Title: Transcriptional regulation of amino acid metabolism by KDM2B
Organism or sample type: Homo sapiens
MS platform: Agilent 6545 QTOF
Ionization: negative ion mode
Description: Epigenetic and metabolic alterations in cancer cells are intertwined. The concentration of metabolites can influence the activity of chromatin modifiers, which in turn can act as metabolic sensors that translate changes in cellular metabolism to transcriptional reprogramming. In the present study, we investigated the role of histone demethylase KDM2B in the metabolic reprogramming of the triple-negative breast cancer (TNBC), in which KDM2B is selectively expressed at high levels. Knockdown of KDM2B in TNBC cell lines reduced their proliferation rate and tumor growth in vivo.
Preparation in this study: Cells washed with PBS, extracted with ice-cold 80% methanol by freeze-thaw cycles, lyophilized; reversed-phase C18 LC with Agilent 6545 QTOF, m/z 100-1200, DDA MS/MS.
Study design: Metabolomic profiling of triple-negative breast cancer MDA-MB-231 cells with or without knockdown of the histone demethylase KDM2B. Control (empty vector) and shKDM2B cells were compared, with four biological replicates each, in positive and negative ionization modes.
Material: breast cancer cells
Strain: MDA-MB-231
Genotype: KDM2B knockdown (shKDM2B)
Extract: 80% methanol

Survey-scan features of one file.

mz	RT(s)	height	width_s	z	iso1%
464.2253	481	4.9e4	4	2	33
170.0270	481	4.0e4	5	-	-
236.9986	481	3.8e4	94	-	-
380.1654	483	1.4e5	4	1	17
131.0123	483	7.5e4	8	-	-
366.1488	484	8.4e4	4	1	22
170.9863	484	4.0e4	10	-	-
846.3742	484	1.9e5	4	2	86
168.8351	485	3.9e4	188	-	-
691.7107	486	6.8e4	4	2	64
577.2996	486	6.8e4	4	1	32
878.4486	486	3.7e4	3	2	85
179.0341	487	5.6e4	37	-	-
195.8100	488	5.4e4	34	-	-
142.9895	488	3.9e4	5	-	-
597.3320	488	6.8e4	4	2	58
170.8321	488	5.9e4	181	-	-
206.0816	489	5.9e4	3	-	-
373.1507	489	3.7e4	12	-	-
340.2246	491	6.7e4	4	1	18
473.2262	491	2.1e5	4	1	20
247.1183	491	1.7e5	10	-	-
479.1969	491	8.3e4	4	1	27
188.9971	493	4.9e4	7	-	-
223.0191	493	1.1e5	82	-	-
210.9990	493	7.3e4	168	-	-
485.2179	493	7.2e4	4	1	23
127.0751	494	1.0e5	5	-	-
346.1811	495	1.4e5	5	-	-
521.2101	495	1.2e5	5	1	27
130.9913	496	8.1e4	26	-	-
330.2034	496	3.6e4	4	-	-
199.0969	496	1.2e5	22	1	11
703.3167	496	4.8e4	4	1	35
362.2088	497	2.1e5	4	1	17
164.9263	497	1.1e5	68	-	-
316.1660	497	7.9e4	4	-	-
164.0343	497	6.1e4	4	-	-
809.3989	497	5.6e4	4	2	95
323.0702	498	7.6e4	28	-	-
698.3805	498	4.0e4	5	2	72
321.0567	498	3.9e4	10	-	-
143.0701	499	4.7e4	12	-	-
569.2808	500	2.0e5	4	2	46
207.0291	500	4.5e4	10	-	-
144.0444	501	5.8e4	5	-	-
814.9202	501	4.1e4	5	2	68
223.0240	501	2.1e5	3	1	14
610.3209	502	7.0e4	4	1	23
360.1968	502	4.3e4	4	-	-
131.0123	503	8.4e4	6	-	-
1022.3382	503	4.6e4	4	1	47
273.1345	505	9.3e4	30	-	-
1007.0784	505	8.8e4	4	2	108
400.1186	506	4.2e4	4	-	-
371.0590	506	1.1e5	5	1	20
780.8882	506	9.6e4	4	2	97
174.0231	507	9.6e4	89	-	-
257.1028	508	1.3e5	12	1	16
403.5558	508	5.4e4	78	-	-
142.9895	508	3.9e4	3	-	-
242.9896	509	3.7e4	14	-	-
458.1066	511	1.1e5	5	1	21
133.0108	511	4.3e4	17	-	-
393.1918	513	1.4e5	4	1	17
142.9895	513	4.3e4	2	-	-
281.0252	513	3.6e4	5	-	-
425.2018	513	3.8e4	4	1	20
330.2033	514	1.0e5	4	-	-
371.2300	514	5.3e4	3	1	22
406.1981	514	6.1e4	4	1	22
573.1169	516	9.1e4	4	1	28
392.1825	516	6.3e4	4	-	-
359.1713	516	4.8e4	10	1	16
387.2028	516	3.6e4	11	1	21
527.2524	517	8.3e4	4	1	26
244.9849	518	1.7e5	142	-	-
157.0861	518	4.9e4	8	-	-
447.2289	518	4.7e4	4	1	25
792.8769	519	1.7e5	4	2	98
344.2193	519	5.1e4	4	-	-
143.0701	519	4.8e4	18	-	-
358.1984	520	7.8e4	4	-	-
384.1691	520	4.9e4	4	-	-
127.0751	520	2.7e5	4	-	-
201.0220	521	7.6e4	6	-	-
133.0108	521	4.0e4	2	-	-
223.0191	521	1.2e5	131	-	-
364.1883	521	5.9e4	4	1	18
342.2395	521	1.7e5	5	1	20
355.0651	521	4.1e4	4	1	22
255.1353	523	3.5e5	4	1	16
314.2090	523	1.1e5	4	-	-
439.2173	523	6.1e4	4	1	20
407.2069	524	2.5e5	4	1	15
759.1817	524	2.9e5	5	1	37
379.0867	524	1.7e5	4	2	32
350.1509	524	7.3e4	4	1	18
700.2989	524	3.7e4	4	1	31
281.0054	524	3.6e4	5	-	-
